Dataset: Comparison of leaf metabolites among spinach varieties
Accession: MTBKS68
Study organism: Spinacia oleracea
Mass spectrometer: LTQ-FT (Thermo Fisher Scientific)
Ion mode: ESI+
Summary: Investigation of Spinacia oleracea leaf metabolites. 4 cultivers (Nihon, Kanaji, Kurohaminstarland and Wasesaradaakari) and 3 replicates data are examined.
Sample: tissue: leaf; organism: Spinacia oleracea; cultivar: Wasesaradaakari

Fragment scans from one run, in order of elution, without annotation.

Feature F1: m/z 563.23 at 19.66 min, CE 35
189.15 54
207.23 41
210.35 49
225.02 81
307.27 104
308.16 47
387.19 68
400.87 323
401.50 180
433.12 85
466.83 108
475.32 97
503.59 91
506.22 104
519.19 90
531.86 190
533.74 999
534.70 399
542.56 49
544.31 66
545.30 122
550.49 57
553.70 151
554.68 74

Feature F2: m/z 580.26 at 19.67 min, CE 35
195.06 142
242.15 205
335.34 117
367.45 772
368.38 999
386.27 299
400.28 126
418.21 126
419.32 141
450.36 225
455.87 152
465.01 143
471.00 110
489.30 350
491.05 106
491.76 166
494.27 102
499.32 186
526.77 95
548.41 578
549.68 108
550.59 96
558.78 149
562.39 250
564.42 112
566.26 141
570.61 157
571.30 107

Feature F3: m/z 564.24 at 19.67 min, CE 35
316.27 109
341.10 47
370.67 176
385.63 48
394.63 58
401.12 48
411.37 71
440.09 87
442.10 142
450.24 163
465.61 184
472.31 189
475.31 62
483.71 172
499.45 50
503.12 55
520.26 125
532.54 209
533.18 146
534.32 999
535.24 139
536.67 90
545.53 80
546.30 104
547.53 209
550.36 83
554.23 95
555.24 85

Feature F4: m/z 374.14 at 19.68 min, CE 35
177.13 215
195.14 999
211.20 54
212.11 118
338.80 57
354.75 60
356.32 329

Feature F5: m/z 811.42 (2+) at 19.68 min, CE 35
666.41 136
671.62 47
680.41 789
722.95 174
736.71 999
737.42 353
788.45 283
793.22 47
793.83 67
1066.50 80
1164.56 98
1165.55 215
1166.47 64
1222.59 63
1223.56 42

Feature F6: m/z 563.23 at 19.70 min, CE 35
206.95 94
343.18 53
387.21 45
398.13 62
400.55 192
401.36 91
432.79 117
442.36 82
475.35 63
476.49 62
481.57 44
494.39 101
505.71 58
513.22 59
519.22 45
531.75 176
533.50 999
534.46 381
544.92 123
553.34 76
554.22 46

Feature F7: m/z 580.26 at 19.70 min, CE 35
192.04 76
195.27 171
204.26 49
242.35 93
268.01 98
335.29 241
336.30 180
338.37 90
367.26 729
368.30 999
404.24 63
419.19 144
427.20 105
458.98 156
477.11 62
483.02 155
490.41 183
492.16 242
499.39 50
506.19 121
521.03 81
537.02 90
548.11 288
550.90 112
562.33 75
563.43 156
571.23 190

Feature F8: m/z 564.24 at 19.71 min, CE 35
332.38 56
338.43 80
385.85 86
387.27 76
401.87 94
441.44 59
442.47 165
450.81 48
463.52 70
474.10 45
475.46 62
498.65 98
508.46 51
509.42 45
510.77 74
521.23 50
525.01 75
532.53 130
534.19 999
534.95 712
537.65 63
539.25 114
542.69 229
543.44 98
545.20 93
546.21 249
554.60 80
555.54 122

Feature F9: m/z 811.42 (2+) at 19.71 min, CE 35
666.21 128
680.35 677
722.80 184
723.54 45
728.03 40
736.41 265
737.05 999
788.49 227
793.25 63
794.00 58
1065.45 50
1066.48 81
1164.52 83
1165.53 190
1166.60 62
1222.54 76

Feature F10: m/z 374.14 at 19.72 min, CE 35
120.55 107
138.16 113
145.08 186
155.24 122
177.37 464
179.28 264
195.18 999
199.28 346
212.17 342
239.32 360
240.24 179
264.14 160
268.36 94
279.51 127
280.36 225
282.23 168
293.35 282
299.03 157
310.46 151
314.26 129
332.39 317
338.93 170
346.15 138
347.40 328
355.91 153
357.05 250
360.10 362
373.82 96

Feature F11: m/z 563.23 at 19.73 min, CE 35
210.37 53
307.25 54
327.81 67
376.18 59
400.45 167
401.31 104
410.92 57
433.02 66
441.97 104
450.89 59
474.91 211
475.84 234
482.06 185
483.74 71
487.75 51
498.30 75
503.83 151
518.85 63
520.44 111
525.43 53
531.51 303
533.50 999
534.27 298
534.96 207
545.39 79
547.00 141
553.80 338
554.73 147

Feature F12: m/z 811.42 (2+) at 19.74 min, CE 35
666.19 172
666.95 45
680.32 664
722.94 172
736.74 999
737.55 247
788.48 217
793.22 44
794.05 96
995.47 40
1065.45 41
1066.44 75
1164.47 84
1165.54 206
1166.63 44
1221.59 45
1222.55 83

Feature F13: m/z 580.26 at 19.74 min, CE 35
195.23 64
293.24 70
336.03 176
338.31 75
339.60 54
367.40 515
368.37 999
398.24 61
418.42 141
446.29 65
448.19 61
449.62 241
483.64 113
489.61 78
494.14 133
499.62 76
505.91 44
530.70 115
531.78 50
534.18 159
536.12 43
548.36 533
549.51 143
551.03 224
551.85 87
562.15 266
563.16 71
570.93 231

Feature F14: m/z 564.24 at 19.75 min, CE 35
400.95 94
433.81 134
443.26 63
456.73 64
460.92 89
462.25 223
467.43 49
473.07 97
475.90 291
476.60 80
480.33 51
482.31 60
483.68 73
494.32 75
496.56 49
516.51 65
519.63 54
520.24 91
521.14 48
527.96 120
532.29 91
534.51 999
538.79 70
542.96 88
547.81 150
548.42 219
553.14 60
554.75 69

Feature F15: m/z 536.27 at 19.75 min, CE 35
242.41 41
288.06 71
308.03 321
339.00 42
356.37 82
370.93 40
374.06 43
389.13 40
438.94 71
445.63 64
454.80 43
456.19 53
463.66 52
467.99 53
481.11 72
482.60 87
483.29 59
498.88 75
518.06 999
519.02 83
521.11 43
523.90 55
527.47 55

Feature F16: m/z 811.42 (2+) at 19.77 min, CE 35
666.17 158
666.90 69
680.22 575
681.01 176
722.81 167
723.52 45
736.71 999
737.38 285
788.26 147
788.95 93
793.50 94
794.33 46
995.46 41
1065.52 47
1066.46 80
1164.57 89
1165.54 219
1166.58 67
1221.63 47
1222.63 112

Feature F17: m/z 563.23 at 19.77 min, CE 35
210.22 57
307.37 166
350.25 69
382.24 104
400.31 385
401.40 88
411.12 48
441.25 113
475.16 507
476.10 100
484.10 184
497.06 73
498.28 93
504.42 80
505.51 112
512.88 63
519.12 89
531.60 183
533.49 999
534.47 595
536.20 135
538.00 72
545.38 73
548.59 75
549.69 84
553.65 262
554.40 92
555.23 96

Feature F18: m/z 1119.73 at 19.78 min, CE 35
345.33 98
683.28 50
859.19 117
959.18 140
1086.92 999
1091.68 476
1101.54 264

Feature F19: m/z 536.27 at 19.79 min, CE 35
165.23 54
221.16 54
308.17 664
339.23 126
351.00 45
354.22 42
374.05 42
377.40 47
379.98 94
404.53 149
407.24 51
421.70 42
435.77 122
443.25 56
454.42 142
463.72 125
473.31 79
474.19 165
475.90 68
477.22 133
482.81 124
492.22 56
501.15 102
504.85 152
506.72 70
513.68 216
518.13 999
526.62 289

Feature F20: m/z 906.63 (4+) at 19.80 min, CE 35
841.68 53
874.50 46
886.37 64
890.64 51
1016.93 53
1038.15 51
1039.22 68
1054.25 47
1059.26 91
1073.29 54
1082.42 80
1083.19 129
1088.93 363
1104.26 64
1107.02 50
1109.97 127
1115.18 133
1115.96 350
1121.76 999
1126.60 117
1132.04 85
1132.76 47
1153.77 143
1159.99 243
1164.95 103
1170.94 166
1175.71 66
1392.30 45

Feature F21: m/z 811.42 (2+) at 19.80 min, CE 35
666.20 178
666.89 49
680.34 716
722.93 173
728.57 61
736.74 999
737.46 305
788.31 171
788.97 108
794.00 95
995.43 46
1065.48 44
1066.52 71
1164.48 87
1165.47 195
1166.47 45
1222.50 72
1223.44 40

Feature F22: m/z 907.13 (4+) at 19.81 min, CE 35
841.67 49
874.23 75
878.74 86
889.05 49
891.10 127
893.49 55
1040.93 49
1077.05 115
1083.31 301
1088.82 256
1089.51 220
1093.40 54
1106.09 50
1110.02 84
1115.91 291
1116.58 220
1121.41 98
1122.29 999
1126.95 81
1132.73 141
1133.45 46
1154.05 95
1159.45 57
1160.36 143
1164.86 68
1165.61 75
1170.41 65
1171.35 222

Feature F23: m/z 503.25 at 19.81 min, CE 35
173.17 108
191.14 88
213.32 98
276.91 106
292.07 74
294.95 70
327.22 68
336.32 123
341.30 127
351.09 102
360.36 163
374.06 137
379.02 245
388.21 150
393.68 77
395.31 67
397.24 80
404.23 74
413.10 539
422.03 999
422.92 363
429.06 83
459.08 88
460.88 115
485.09 358
486.05 122
494.02 323
494.95 109

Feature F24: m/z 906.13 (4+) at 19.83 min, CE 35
837.07 129
1011.15 77
1015.41 71
1039.14 98
1040.15 135
1077.05 82
1079.03 80
1079.85 72
1082.76 207
1083.58 81
1088.53 326
1089.23 146
1108.71 80
1110.26 132
1111.57 71
1115.02 181
1116.04 412
1121.14 320
1121.86 999
1126.37 182
1132.41 224
1138.50 67
1153.55 95
1159.90 212
1163.84 70
1164.93 132
1170.09 122
1170.95 321

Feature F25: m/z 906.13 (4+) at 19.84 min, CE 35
845.46 86
878.10 94
886.34 136
890.56 96
1039.18 106
1044.62 85
1050.50 151
1066.75 87
1072.56 81
1076.50 250
1082.48 485
1088.44 355
1092.20 88
1096.24 89
1109.46 192
1111.30 86
1114.40 88
1115.47 344
1120.23 86
1121.42 999
1126.52 188
1132.09 94
1153.52 124
1164.66 207
1169.13 93
1170.41 248
1175.58 82
1567.55 101

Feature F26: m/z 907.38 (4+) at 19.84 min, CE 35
870.36 52
874.65 46
878.75 100
886.94 55
891.35 103
1073.98 43
1077.62 44
1083.35 246
1084.33 41
1088.94 284
1089.61 231
1110.29 102
1111.56 55
1115.97 249
1116.58 245
1121.71 305
1122.41 999
1127.22 117
1132.70 110
1133.40 72
1154.35 91
1159.58 82
1160.37 195
1165.34 149
1166.16 50
1170.33 57
1171.35 264

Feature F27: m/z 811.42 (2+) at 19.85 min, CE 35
666.25 96
680.25 452
681.02 124
722.84 128
736.97 999
788.44 159
793.30 62
1066.52 55
1164.56 59
1165.50 152
1166.49 51
1222.48 60

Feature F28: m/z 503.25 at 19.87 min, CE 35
279.68 189
336.88 417
341.09 319
346.93 346
348.38 218
369.14 114
379.09 260
380.30 126
398.21 240
404.07 146
406.48 670
407.27 350
410.52 329
412.40 360
413.04 168
421.12 450
422.15 536
424.04 192
431.51 339
436.32 154
436.97 279
437.76 200
446.87 194
447.89 280
467.09 300
484.53 207
485.19 999
493.51 295

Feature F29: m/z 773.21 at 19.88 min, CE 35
302.14 100
317.14 999
359.16 66
449.07 77
479.07 124
502.95 42
610.98 100
640.94 178

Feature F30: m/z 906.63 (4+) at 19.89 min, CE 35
820.80 60
878.33 62
890.46 128
1045.04 42
1072.73 63
1076.20 101
1082.54 303
1083.29 83
1088.55 501
1089.33 62
1109.44 82
1110.38 75
1111.50 72
1115.24 83
1115.84 347
1121.69 999
1126.41 82
1132.34 85
1147.43 46
1153.51 206
1159.13 80
1159.87 80
1164.34 86
1164.99 123
1169.47 48
1170.62 266
1176.35 44
1559.32 55

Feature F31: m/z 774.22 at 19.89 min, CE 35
303.06 175
317.15 999
318.18 932
329.39 94
402.34 73
414.14 95
449.03 129
450.19 127
479.17 133
479.85 187
504.38 112
554.15 68
594.28 113
598.25 177
607.85 91
611.62 173
612.23 113
626.39 146
641.59 318
642.20 246
692.35 183
703.60 125
713.36 144
730.25 121
743.28 64
747.19 260
749.57 109
751.76 301

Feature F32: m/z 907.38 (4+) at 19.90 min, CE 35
842.09 56
874.12 61
878.48 53
890.96 75
1017.59 78
1073.34 75
1077.45 55
1082.97 231
1083.76 93
1089.17 507
1105.85 52
1110.28 97
1111.57 74
1115.54 78
1116.40 407
1121.53 215
1122.34 999
1126.91 55
1127.59 54
1132.34 106
1133.17 89
1148.22 57
1154.16 60
1159.58 62
1160.27 139
1165.62 118
1170.57 60
1171.32 186

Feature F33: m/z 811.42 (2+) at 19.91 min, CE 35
665.76 48
666.46 164
680.15 591
680.92 175
722.93 190
728.00 63
736.70 999
737.41 420
788.31 170
788.99 75
793.61 86
995.54 49
1065.41 53
1066.49 88
1164.45 79
1165.51 207
1166.51 62
1222.51 120

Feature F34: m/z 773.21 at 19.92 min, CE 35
302.24 55
317.11 999
358.94 67
449.12 111
461.09 50
479.14 97
610.96 69
640.91 163

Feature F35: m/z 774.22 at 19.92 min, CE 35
301.94 45
303.01 83
317.08 999
318.15 587
359.10 85
360.27 65
449.23 139
450.22 121
462.32 55
468.33 49
479.93 229
579.52 57
581.25 40
593.32 68
598.39 106
611.18 50
612.21 183
621.05 43
637.74 56
641.25 92
642.09 149
673.12 53
684.96 107
706.75 44
717.75 45
721.24 48
742.17 49
755.34 62

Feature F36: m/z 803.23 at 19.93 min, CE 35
332.09 133
347.14 999
389.19 105
491.37 51
508.93 94
640.90 62
670.66 110
688.36 62
736.90 45
792.09 173

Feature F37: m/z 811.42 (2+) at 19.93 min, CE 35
666.47 126
680.21 371
680.84 149
722.79 115
723.57 41
736.92 999
788.52 186
793.67 80
802.14 41
1065.37 49
1066.47 53
1164.52 78
1165.59 126
1166.61 46
1222.49 70

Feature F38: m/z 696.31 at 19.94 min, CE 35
212.96 159
237.49 56
276.98 107
308.28 275
320.84 377
338.84 581
389.22 283
393.02 332
394.12 227
427.04 115
443.25 129
448.41 175
470.51 367
490.57 350
518.97 87
534.43 279
545.36 309
546.27 123
549.28 127
553.20 559
599.37 609
602.00 445
608.06 64
614.75 181
617.82 191
678.35 365
680.78 179
683.87 999

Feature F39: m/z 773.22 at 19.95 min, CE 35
302.14 53
317.12 999
359.10 65
449.15 101
461.09 45
479.01 84
610.96 69
640.95 122
755.07 47

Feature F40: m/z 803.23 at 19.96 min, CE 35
332.06 110
347.18 999
389.13 108
479.15 133
509.00 62
641.07 109
671.00 171
729.50 52
779.51 42

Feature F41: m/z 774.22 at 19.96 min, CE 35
302.00 266
302.91 144
317.18 917
318.15 999
332.24 88
350.34 78
359.16 118
360.17 116
403.19 70
449.34 74
450.10 92
480.02 330
548.14 291
554.40 214
580.53 123
594.00 69
598.23 811
611.90 231
642.05 417
652.37 257
654.00 68
659.76 85
666.27 71
743.22 193
744.15 145
755.52 425
756.22 202
759.24 285

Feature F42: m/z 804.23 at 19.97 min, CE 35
332.17 125
333.17 141
347.08 958
348.17 999
389.15 112
389.89 78
462.46 48
478.99 208
480.04 407
490.85 92
492.10 74
509.83 102
548.05 64
641.92 200
652.66 56
654.11 103
659.29 53
670.83 64
671.88 204
673.42 87
674.21 85
706.93 54
715.22 61
716.07 61
729.48 195
730.17 155
780.63 49
786.25 119

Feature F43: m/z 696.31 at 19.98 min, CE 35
257.39 315
294.75 220
308.39 233
338.80 785
356.21 299
390.29 274
432.07 223
447.90 332
452.92 193
468.03 321
469.78 244
474.25 294
484.04 324
498.03 382
501.05 208
515.96 218
520.30 472
534.02 188
587.18 468
602.81 513
606.33 199
625.85 377
631.72 707
648.57 999
650.14 661
660.57 290
678.28 441
680.15 286

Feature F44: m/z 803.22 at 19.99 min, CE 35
332.16 114
347.08 999
389.05 195
479.11 290
509.25 96
641.07 189
670.88 161

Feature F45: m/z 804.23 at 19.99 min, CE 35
332.13 146
347.05 999
348.13 296
389.04 242
390.22 106
479.05 255
480.20 110
491.15 55
508.85 83
509.92 57
641.02 152
642.12 154
670.74 129
671.96 54

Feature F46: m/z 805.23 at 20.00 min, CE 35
281.36 76
332.22 149
333.01 119
334.08 72
347.03 970
348.05 999
349.19 732
388.97 277
389.95 87
391.11 220
479.13 168
480.34 450
481.10 256
491.05 93
493.24 80
509.80 126
511.13 153
522.40 144
641.44 100
643.19 401
667.10 104
672.90 193
682.24 75
684.37 130
700.12 104
715.33 149
730.21 198
791.11 247

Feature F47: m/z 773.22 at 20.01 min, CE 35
269.15 55
302.30 372
316.45 81
317.15 999
347.93 55
360.19 120
425.23 70
442.05 73
449.33 324
461.28 64
479.12 166
491.14 363
579.45 270
590.62 389
593.08 122
604.09 87
610.96 526
635.43 62
640.95 473
660.90 82
684.30 113
687.67 249
693.25 55
736.57 120
739.90 94
742.26 100
754.42 310
755.28 157

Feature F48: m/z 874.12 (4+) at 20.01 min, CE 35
809.21 69
837.57 54
845.74 194
846.55 57
974.13 54
1011.41 56
1029.83 60
1033.80 63
1039.64 137
1040.58 64
1045.15 348
1045.78 444
1049.66 49
1051.89 49
1072.13 55
1072.95 284
1077.66 74
1078.45 999
1079.12 533
1083.24 108
1088.74 66
1089.50 211
1107.50 64
1114.23 54
1116.57 223
1127.21 121
1127.94 343
1460.58 66

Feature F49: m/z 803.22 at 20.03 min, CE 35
332.16 155
347.09 999
389.09 205
479.11 283
491.13 61
508.97 103
641.11 123
670.41 45
671.05 121

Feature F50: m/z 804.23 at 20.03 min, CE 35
332.05 101
347.13 999
389.18 88
478.98 116
508.91 79
640.98 76
670.87 120

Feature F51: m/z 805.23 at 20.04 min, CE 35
332.14 67
333.08 95
347.16 999
348.15 897
349.21 467
357.92 49
359.32 46
372.32 72
388.85 116
389.95 60
391.01 92
480.19 106
481.14 201
492.81 143
495.02 48
511.14 249
520.73 90
641.05 68
641.96 44
643.05 543
671.99 83
672.99 71
714.55 55
716.41 59
730.48 125
751.32 66
755.69 124
763.21 81
